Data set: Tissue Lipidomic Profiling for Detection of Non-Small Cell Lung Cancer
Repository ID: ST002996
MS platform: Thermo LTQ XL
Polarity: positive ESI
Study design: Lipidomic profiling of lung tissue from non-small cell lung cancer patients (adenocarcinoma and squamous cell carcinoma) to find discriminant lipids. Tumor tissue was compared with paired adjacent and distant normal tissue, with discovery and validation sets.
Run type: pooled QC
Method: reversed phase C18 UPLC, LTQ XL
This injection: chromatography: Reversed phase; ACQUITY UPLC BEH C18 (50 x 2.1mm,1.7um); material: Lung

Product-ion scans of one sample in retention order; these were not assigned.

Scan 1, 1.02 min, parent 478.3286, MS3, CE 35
|n|mass|height|
|---|---|---|
|1|163.015|0.038|
|2|283.263|0.043|
|3|419.255|1.000|

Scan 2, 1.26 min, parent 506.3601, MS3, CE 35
|n|mass|height|
|---|---|---|
|1|163.015|0.029|
|2|311.294|0.058|
|3|447.286|1.000|

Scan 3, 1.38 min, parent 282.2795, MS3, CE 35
|n|mass|height|
|---|---|---|
|1|66.135|0.163|
|2|72.335|0.106|
|3|73.273|0.091|
|4|73.388|0.104|
|5|74.449|0.094|
|6|80.801|0.096|
|7|88.878|0.108|
|8|88.909|0.100|
|9|135.117|0.141|
|10|152.316|0.093|
|11|174.082|0.110|
|12|198.162|0.348|
|13|200.044|0.272|
|14|229.108|0.098|
|15|247.242|1.000|
|16|250.820|0.097|
|17|265.253|0.955|
|18|273.500|0.116|

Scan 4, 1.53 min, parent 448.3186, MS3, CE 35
|n|mass|height|
|---|---|---|
|1|294.316|1.000|

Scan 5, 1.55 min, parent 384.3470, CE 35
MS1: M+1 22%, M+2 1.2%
|n|mass|height|
|---|---|---|
|1|338.342|1.000|

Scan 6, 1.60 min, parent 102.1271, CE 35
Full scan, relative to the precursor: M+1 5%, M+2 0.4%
|n|mass|height|
|---|---|---|
|1|60.080|0.034|
|2|102.127|1.000|

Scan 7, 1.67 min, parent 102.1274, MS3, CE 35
|n|mass|height|
|---|---|---|
|1|52.988|0.013|
|2|56.680|0.012|
|3|60.413|0.012|
|4|61.637|0.013|
|5|61.885|0.012|
|6|62.631|0.016|
|7|64.379|0.013|
|8|66.135|0.015|
|9|70.760|0.013|
|10|74.810|0.013|
|11|78.906|0.013|
|12|83.169|0.013|
|13|87.307|0.015|
|14|88.908|0.017|
|15|92.695|0.014|
|16|98.336|0.012|
|17|99.096|0.012|
|18|102.127|1.000|

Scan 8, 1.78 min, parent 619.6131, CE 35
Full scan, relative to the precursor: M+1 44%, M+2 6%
|n|mass|height|
|---|---|---|
|1|178.987|0.073|
|2|198.153|0.216|
|3|200.042|0.179|
|4|249.938|0.068|
|5|275.273|0.065|
|6|283.748|0.146|
|7|310.311|1.000|
|8|358.084|0.064|
|9|395.452|0.064|
|10|425.871|0.058|
|11|441.969|0.068|
|12|457.251|0.064|
|13|472.579|0.058|
|14|541.253|0.063|
|15|542.385|0.060|
|16|557.974|0.063|
|17|562.579|0.062|
|18|593.086|0.058|

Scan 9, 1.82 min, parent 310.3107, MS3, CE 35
|n|mass|height|
|---|---|---|
|1|88.908|0.155|
|2|104.481|0.150|
|3|135.491|0.159|
|4|176.355|0.147|
|5|189.378|0.173|
|6|198.152|0.592|
|7|200.042|0.395|
|8|203.285|0.146|
|9|207.300|0.147|
|10|230.197|0.147|
|11|263.096|0.176|
|12|273.500|0.184|
|13|275.273|0.757|
|14|275.554|0.146|
|15|280.611|0.148|
|16|283.748|0.437|
|17|288.510|0.150|
|18|293.284|1.000|

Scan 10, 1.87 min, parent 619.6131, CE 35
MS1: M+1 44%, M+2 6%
|n|mass|height|
|---|---|---|
|1|161.930|0.306|
|2|170.872|0.325|
|3|176.943|0.338|
|4|183.983|0.316|
|5|198.154|0.974|
|6|200.040|0.827|
|7|271.826|0.345|
|8|283.748|1.000|
|9|288.713|0.310|
|10|306.367|0.333|
|11|310.310|0.503|
|12|311.314|0.656|
|13|316.692|0.392|
|14|422.404|0.321|
|15|437.863|0.440|
|16|492.807|0.322|
|17|521.258|0.352|
|18|541.841|0.304|

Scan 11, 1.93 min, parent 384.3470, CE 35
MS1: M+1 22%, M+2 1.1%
|n|mass|height|
|---|---|---|
|1|338.342|1.000|

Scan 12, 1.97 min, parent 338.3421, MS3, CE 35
|n|mass|height|
|---|---|---|
|1|121.101|0.023|
|2|123.116|0.025|
|3|135.117|0.037|
|4|149.132|0.041|
|5|163.148|0.051|
|6|177.164|0.032|
|7|191.179|0.027|
|8|198.157|0.026|
|9|198.185|0.024|
|10|212.201|0.032|
|11|226.217|0.032|
|12|240.232|0.037|
|13|254.248|0.036|
|14|268.263|0.039|
|15|282.279|0.029|
|16|283.748|0.031|
|17|303.305|0.754|
|18|321.315|1.000|

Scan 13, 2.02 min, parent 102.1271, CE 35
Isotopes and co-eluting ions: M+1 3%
|n|mass|height|
|---|---|---|
|1|60.080|0.041|
|2|102.127|1.000|

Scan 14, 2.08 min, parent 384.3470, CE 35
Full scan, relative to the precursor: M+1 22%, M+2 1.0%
|n|mass|height|
|---|---|---|
|1|338.342|1.000|

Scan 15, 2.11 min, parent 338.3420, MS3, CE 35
|n|mass|height|
|---|---|---|
|1|121.101|0.028|
|2|135.117|0.040|
|3|149.132|0.049|
|4|163.148|0.044|
|5|177.164|0.041|
|6|191.180|0.029|
|7|198.156|0.024|
|8|205.195|0.025|
|9|212.201|0.029|
|10|219.211|0.023|
|11|226.217|0.039|
|12|233.226|0.024|
|13|240.232|0.042|
|14|254.248|0.045|
|15|268.264|0.044|
|16|282.280|0.039|
|17|303.305|0.743|
|18|321.315|1.000|

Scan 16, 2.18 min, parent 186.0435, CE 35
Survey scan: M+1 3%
|n|mass|height|
|---|---|---|
|1|84.959|0.774|
|2|125.986|1.000|
|3|145.017|0.344|
|4|169.122|0.028|

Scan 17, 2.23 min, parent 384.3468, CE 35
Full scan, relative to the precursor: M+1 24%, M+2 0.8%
|n|mass|height|
|---|---|---|
|1|338.342|1.000|

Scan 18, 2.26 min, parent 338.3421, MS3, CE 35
|n|mass|height|
|---|---|---|
|1|135.117|0.043|
|2|149.132|0.043|
|3|163.148|0.045|
|4|177.164|0.036|
|5|191.179|0.031|
|6|198.153|0.026|
|7|205.195|0.029|
|8|212.201|0.029|
|9|219.211|0.029|
|10|226.217|0.035|
|11|233.227|0.028|
|12|240.233|0.045|
|13|254.248|0.035|
|14|268.264|0.046|
|15|282.279|0.048|
|16|283.748|0.029|
|17|303.305|0.722|
|18|321.315|1.000|

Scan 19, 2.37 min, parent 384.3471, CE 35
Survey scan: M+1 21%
|n|mass|height|
|---|---|---|
|1|338.342|1.000|

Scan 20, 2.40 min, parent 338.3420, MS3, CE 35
|n|mass|height|
|---|---|---|
|1|135.117|0.035|
|2|149.132|0.054|
|3|163.148|0.043|
|4|177.164|0.030|
|5|191.179|0.028|
|6|198.157|0.021|
|7|198.185|0.021|
|8|205.195|0.025|
|9|212.201|0.026|
|10|226.217|0.031|
|11|240.232|0.042|
|12|247.243|0.022|
|13|254.248|0.039|
|14|268.264|0.041|
|15|282.279|0.040|
|16|303.305|0.675|
|17|321.315|1.000|

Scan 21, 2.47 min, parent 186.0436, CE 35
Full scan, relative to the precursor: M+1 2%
|n|mass|height|
|---|---|---|
|1|84.959|0.725|
|2|125.986|1.000|
|3|145.017|0.343|
|4|169.122|0.024|

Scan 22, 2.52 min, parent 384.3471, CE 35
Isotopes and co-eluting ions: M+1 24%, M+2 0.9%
|n|mass|height|
|---|---|---|
|1|338.342|1.000|

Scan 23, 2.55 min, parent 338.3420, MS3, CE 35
|n|mass|height|
|---|---|---|
|1|109.101|0.026|
|2|121.101|0.027|
|3|123.117|0.026|
|4|135.117|0.049|
|5|149.132|0.050|
|6|163.148|0.044|
|7|177.164|0.037|
|8|191.179|0.029|
|9|212.201|0.026|
|10|226.217|0.036|
|11|233.227|0.025|
|12|240.232|0.041|
|13|254.248|0.036|
|14|268.264|0.054|
|15|282.279|0.037|
|16|283.748|0.027|
|17|303.305|0.775|
|18|321.315|1.000|

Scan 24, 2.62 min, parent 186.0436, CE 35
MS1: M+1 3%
|n|mass|height|
|---|---|---|
|1|84.959|0.803|
|2|125.986|1.000|
|3|145.017|0.351|
|4|167.997|0.023|
|5|169.122|0.024|

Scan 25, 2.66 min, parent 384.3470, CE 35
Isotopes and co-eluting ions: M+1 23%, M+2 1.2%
|n|mass|height|
|---|---|---|
|1|338.342|1.000|

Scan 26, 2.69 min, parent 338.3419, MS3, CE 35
|n|mass|height|
|---|---|---|
|1|121.101|0.025|
|2|123.117|0.022|
|3|135.116|0.039|
|4|149.132|0.044|
|5|163.148|0.042|
|6|177.164|0.031|
|7|191.179|0.025|
|8|198.185|0.025|
|9|212.201|0.031|
|10|226.217|0.034|
|11|233.226|0.023|
|12|240.232|0.041|
|13|247.242|0.022|
|14|254.248|0.048|
|15|268.264|0.041|
|16|282.279|0.032|
|17|303.305|0.738|
|18|321.315|1.000|

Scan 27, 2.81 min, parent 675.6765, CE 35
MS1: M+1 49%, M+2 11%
|n|mass|height|
|---|---|---|
|1|198.153|0.650|
|2|200.035|0.431|
|3|200.891|0.193|
|4|219.113|0.199|
|5|220.796|0.184|
|6|283.747|0.605|
|7|338.342|1.000|
|8|374.942|0.199|
|9|401.434|0.195|
|10|412.006|0.207|
|11|437.322|0.193|
|12|437.864|0.257|
|13|448.014|0.221|
|14|506.700|0.208|
|15|515.230|0.244|
|16|518.313|0.205|
|17|570.594|0.209|
|18|617.445|0.201|

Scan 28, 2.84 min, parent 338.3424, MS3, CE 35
|n|mass|height|
|---|---|---|
|1|85.338|0.240|
|2|88.906|0.302|
|3|90.122|0.260|
|4|90.582|0.266|
|5|97.241|0.237|
|6|102.698|0.221|
|7|119.197|0.223|
|8|158.534|0.233|
|9|166.350|0.219|
|10|173.704|0.285|
|11|185.192|0.220|
|12|198.072|0.255|
|13|198.152|0.904|
|14|200.037|0.701|
|15|214.571|0.235|
|16|231.138|0.220|
|17|246.241|0.220|
|18|283.748|1.000|

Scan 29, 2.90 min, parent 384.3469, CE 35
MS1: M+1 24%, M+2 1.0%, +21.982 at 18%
|n|mass|height|
|---|---|---|
|1|338.342|1.000|

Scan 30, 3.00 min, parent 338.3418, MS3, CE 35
|n|mass|height|
|---|---|---|
|1|84.922|0.265|
|2|88.909|0.307|
|3|126.316|0.239|
|4|184.372|0.235|
|5|186.929|0.242|
|6|189.886|0.243|
|7|191.916|0.232|
|8|198.159|1.000|
|9|198.241|0.236|
|10|199.993|0.322|
|11|200.044|0.728|
|12|204.134|0.240|
|13|245.418|0.231|
|14|251.031|0.244|
|15|279.899|0.232|
|16|283.748|0.949|
|17|303.305|0.509|
|18|321.315|0.664|

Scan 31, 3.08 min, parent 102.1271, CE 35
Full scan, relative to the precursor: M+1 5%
|n|mass|height|
|---|---|---|
|1|60.080|0.048|
|2|102.127|1.000|

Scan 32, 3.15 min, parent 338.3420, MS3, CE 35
|n|mass|height|
|---|---|---|
|1|109.101|0.022|
|2|135.116|0.038|
|3|149.132|0.045|
|4|163.148|0.046|
|5|177.164|0.031|
|6|191.179|0.033|
|7|198.185|0.025|
|8|205.195|0.028|
|9|212.201|0.027|
|10|219.211|0.020|
|11|226.217|0.035|
|12|240.232|0.042|
|13|247.242|0.026|
|14|254.248|0.038|
|15|268.264|0.043|
|16|282.279|0.038|
|17|303.305|0.736|
|18|321.315|1.000|

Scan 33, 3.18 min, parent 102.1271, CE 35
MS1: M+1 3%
|n|mass|height|
|---|---|---|
|1|60.080|0.045|
|2|102.127|1.000|

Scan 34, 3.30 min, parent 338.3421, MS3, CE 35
|n|mass|height|
|---|---|---|
|1|121.101|0.026|
|2|135.117|0.038|
|3|149.132|0.054|
|4|163.148|0.044|
|5|177.164|0.034|
|6|191.179|0.029|
|7|198.185|0.029|
|8|205.195|0.029|
|9|212.201|0.034|
|10|219.211|0.029|
|11|226.217|0.034|
|12|233.227|0.025|
|13|240.232|0.040|
|14|254.248|0.038|
|15|268.264|0.045|
|16|282.279|0.041|
|17|303.305|0.762|
|18|321.315|1.000|

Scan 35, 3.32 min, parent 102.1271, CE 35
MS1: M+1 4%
|n|mass|height|
|---|---|---|
|1|60.080|0.039|
|2|102.127|1.000|

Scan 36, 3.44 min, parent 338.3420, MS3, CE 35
|n|mass|height|
|---|---|---|
|1|109.101|0.031|
|2|121.101|0.023|
|3|123.116|0.022|
|4|135.117|0.038|
|5|149.132|0.063|
|6|163.148|0.044|
|7|177.164|0.032|
|8|191.179|0.028|
|9|198.185|0.026|
|10|212.201|0.025|
|11|226.217|0.037|
|12|233.226|0.024|
|13|240.232|0.036|
|14|254.248|0.041|
|15|268.264|0.041|
|16|282.279|0.040|
|17|303.305|0.738|
|18|321.315|1.000|

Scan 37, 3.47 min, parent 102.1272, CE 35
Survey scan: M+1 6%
|n|mass|height|
|---|---|---|
|1|60.080|0.047|
|2|102.127|1.000|

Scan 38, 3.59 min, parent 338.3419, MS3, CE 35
|n|mass|height|
|---|---|---|
|1|109.101|0.026|
|2|121.101|0.026|
|3|135.117|0.045|
|4|149.132|0.052|
|5|163.148|0.044|
|6|177.164|0.032|
|7|191.179|0.030|
|8|205.195|0.025|
|9|212.201|0.024|
|10|219.211|0.024|
|11|226.217|0.039|
|12|233.227|0.027|
|13|240.232|0.038|
|14|254.248|0.043|
|15|268.264|0.046|
|16|282.279|0.044|
|17|303.305|0.735|
|18|321.315|1.000|

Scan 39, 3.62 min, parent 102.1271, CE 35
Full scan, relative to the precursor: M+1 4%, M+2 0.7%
|n|mass|height|
|---|---|---|
|1|60.080|0.049|
|2|102.127|1.000|

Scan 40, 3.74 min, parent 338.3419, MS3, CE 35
|n|mass|height|
|---|---|---|
|1|109.101|0.028|
|2|123.117|0.026|
|3|135.117|0.045|
|4|149.132|0.051|
|5|163.148|0.042|
|6|177.164|0.034|
|7|191.180|0.026|
|8|198.185|0.030|
|9|205.195|0.027|
|10|212.201|0.029|
|11|219.211|0.026|
|12|226.217|0.032|
|13|240.232|0.033|
|14|254.248|0.038|
|15|268.264|0.042|
|16|282.279|0.040|
|17|303.305|0.737|
|18|321.315|1.000|

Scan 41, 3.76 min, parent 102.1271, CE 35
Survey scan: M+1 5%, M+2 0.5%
|n|mass|height|
|---|---|---|
|1|60.080|0.047|
|2|102.127|1.000|

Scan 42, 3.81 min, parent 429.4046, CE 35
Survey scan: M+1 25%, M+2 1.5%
|n|mass|height|
|---|---|---|
|1|162.919|0.055|
|2|181.141|0.052|
|3|198.134|0.080|
|4|198.152|0.219|
|5|200.038|0.137|
|6|218.165|0.052|
|7|227.032|0.054|
|8|231.151|0.053|
|9|283.748|0.161|
|10|292.118|0.068|
|11|338.342|0.063|
|12|339.345|0.748|
|13|344.356|0.055|
|14|384.346|0.112|
|15|385.350|1.000|
|16|387.134|0.055|
|17|387.990|0.051|
|18|415.266|0.057|

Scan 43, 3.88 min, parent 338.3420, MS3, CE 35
|n|mass|height|
|---|---|---|
|1|121.101|0.025|
|2|135.117|0.055|
|3|149.132|0.053|
|4|163.148|0.044|
|5|177.164|0.035|
|6|191.179|0.029|
|7|198.185|0.026|
|8|205.195|0.028|
|9|212.201|0.033|
|10|226.217|0.036|
|11|233.227|0.024|
|12|240.232|0.046|
|13|247.242|0.025|
|14|254.248|0.044|
|15|268.264|0.041|
|16|282.279|0.042|
|17|303.305|0.759|
|18|321.315|1.000|

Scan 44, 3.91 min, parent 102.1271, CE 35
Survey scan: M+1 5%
|n|mass|height|
|---|---|---|
|1|60.080|0.043|
|2|102.127|1.000|

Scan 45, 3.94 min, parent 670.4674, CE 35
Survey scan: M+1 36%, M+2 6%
|n|mass|height|
|---|---|---|
|1|198.156|0.034|
|2|200.040|0.030|
|3|283.748|0.028|
|4|653.441|1.000|

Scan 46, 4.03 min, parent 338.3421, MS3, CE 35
|n|mass|height|
|---|---|---|
|1|109.101|0.026|
|2|123.116|0.022|
|3|135.117|0.050|
|4|149.132|0.049|
|5|163.148|0.046|
|6|177.164|0.032|
|7|191.179|0.027|
|8|198.185|0.022|
|9|205.195|0.024|
|10|212.201|0.028|
|11|219.211|0.022|
|12|226.217|0.039|
|13|240.232|0.037|
|14|254.248|0.036|
|15|268.264|0.042|
|16|282.279|0.032|
|17|303.305|0.749|
|18|321.315|1.000|

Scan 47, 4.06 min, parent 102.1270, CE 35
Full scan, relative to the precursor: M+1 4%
|n|mass|height|
|---|---|---|
|1|60.080|0.049|
|2|102.127|1.000|

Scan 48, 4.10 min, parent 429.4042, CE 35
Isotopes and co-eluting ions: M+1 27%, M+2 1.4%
|n|mass|height|
|---|---|---|
|1|137.096|0.040|
|2|149.096|0.044|
|3|163.112|0.054|
|4|164.083|0.152|
|5|165.091|1.000|
|6|166.094|0.326|
|7|177.091|0.035|
|8|191.107|0.048|
|9|198.151|0.058|
|10|200.035|0.041|
|11|205.122|0.276|
|12|206.126|0.051|
|13|219.138|0.025|
|14|283.748|0.055|
|15|387.325|0.053|
|16|401.342|0.028|
|17|402.344|0.104|
|18|412.366|0.063|

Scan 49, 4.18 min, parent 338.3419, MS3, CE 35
|n|mass|height|
|---|---|---|
|1|109.101|0.021|
|2|135.117|0.042|
|3|149.132|0.046|
|4|163.148|0.043|
|5|177.164|0.028|
|6|191.179|0.030|
|7|198.185|0.024|
|8|205.195|0.027|
|9|212.201|0.027|
|10|219.211|0.022|
|11|226.217|0.028|
|12|233.227|0.024|
|13|240.232|0.041|
|14|254.248|0.040|
|15|268.264|0.044|
|16|282.279|0.036|
|17|303.305|0.739|
|18|321.315|1.000|

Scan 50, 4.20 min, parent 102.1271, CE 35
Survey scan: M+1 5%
|n|mass|height|
|---|---|---|
|1|60.080|0.056|
|2|102.127|1.000|

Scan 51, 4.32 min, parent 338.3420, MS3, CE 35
|n|mass|height|
|---|---|---|
|1|109.101|0.030|
|2|123.116|0.024|
|3|135.117|0.045|
|4|149.132|0.060|
|5|163.148|0.037|
|6|177.164|0.029|
|7|191.179|0.027|
|8|198.185|0.026|
|9|205.195|0.026|
|10|212.201|0.023|
|11|219.211|0.024|
|12|226.217|0.036|
|13|240.232|0.040|
|14|254.248|0.040|
|15|268.264|0.041|
|16|282.279|0.036|
|17|303.305|0.755|
|18|321.315|1.000|

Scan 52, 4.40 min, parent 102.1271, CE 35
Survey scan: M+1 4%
|n|mass|height|
|---|---|---|
|1|60.080|0.053|
|2|102.127|1.000|

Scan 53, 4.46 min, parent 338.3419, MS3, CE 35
|n|mass|height|
|---|---|---|
|1|109.101|0.027|
|2|121.101|0.024|
|3|135.117|0.042|
|4|149.132|0.057|
|5|163.148|0.040|
|6|177.164|0.032|
|7|191.179|0.028|
|8|198.185|0.024|
|9|205.195|0.024|
|10|212.201|0.033|
|11|219.211|0.023|
|12|226.217|0.034|
|13|240.232|0.038|
|14|254.248|0.042|
|15|268.264|0.043|
|16|282.279|0.033|
|17|303.305|0.743|
|18|321.315|1.000|

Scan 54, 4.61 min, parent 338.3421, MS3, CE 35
|n|mass|height|
|---|---|---|
|1|109.101|0.022|
|2|121.101|0.024|
|3|123.116|0.022|
|4|135.117|0.038|
|5|149.132|0.045|
|6|163.148|0.038|
|7|177.164|0.031|
|8|191.179|0.029|
|9|198.185|0.022|
|10|212.201|0.030|
|11|226.217|0.031|
|12|233.227|0.024|
|13|240.232|0.039|
|14|254.248|0.039|
|15|268.264|0.040|
|16|282.279|0.039|
|17|303.305|0.739|
|18|321.315|1.000|

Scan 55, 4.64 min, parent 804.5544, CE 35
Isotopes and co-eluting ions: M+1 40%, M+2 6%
|n|mass|height|
|---|---|---|
|1|283.748|0.346|
|2|337.273|0.678|
|3|383.310|0.155|
|4|387.289|0.348|
|5|442.028|0.199|
|6|546.852|0.179|
|7|575.482|0.308|
|8|623.228|0.151|
|9|649.518|0.250|
|10|652.102|0.144|
|11|678.127|0.151|
|12|695.942|0.156|
|13|711.474|0.222|
|14|729.485|0.370|
|15|753.174|0.147|
|16|785.512|1.000|
|17|786.512|0.504|
|18|800.129|0.170|

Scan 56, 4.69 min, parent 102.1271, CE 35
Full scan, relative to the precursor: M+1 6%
|n|mass|height|
|---|---|---|
|1|60.080|0.056|
|2|102.127|1.000|

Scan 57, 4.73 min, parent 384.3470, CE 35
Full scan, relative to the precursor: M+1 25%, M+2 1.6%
|n|mass|height|
|---|---|---|
|1|338.342|1.000|

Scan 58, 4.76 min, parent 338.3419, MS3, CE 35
|n|mass|height|
|---|---|---|
|1|109.101|0.026|
|2|121.101|0.024|
|3|135.117|0.044|
|4|149.132|0.060|
|5|163.148|0.043|
|6|177.164|0.034|
|7|191.179|0.024|
|8|205.195|0.023|
|9|212.201|0.034|
|10|226.217|0.031|
|11|233.227|0.022|
|12|240.233|0.037|
|13|247.242|0.022|
|14|254.248|0.040|
|15|268.264|0.050|
|16|282.280|0.036|
|17|303.305|0.752|
|18|321.315|1.000|

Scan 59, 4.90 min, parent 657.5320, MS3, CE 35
|n|mass|height|
|---|---|---|
|1|186.888|0.280|
|2|189.337|0.250|
|3|189.347|0.237|
|4|198.153|0.863|
|5|200.038|0.633|
|6|260.407|0.248|
|7|282.408|0.255|
|8|283.360|0.249|
|9|283.748|1.000|
|10|295.395|0.241|
|11|349.439|0.247|
|12|358.204|0.237|
|13|412.356|0.277|
|14|429.597|0.362|
|15|432.654|0.247|
|16|437.863|0.277|
|17|570.237|0.249|
|18|618.619|0.314|

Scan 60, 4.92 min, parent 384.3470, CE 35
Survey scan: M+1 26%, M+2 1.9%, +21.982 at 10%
|n|mass|height|
|---|---|---|
|1|338.342|1.000|
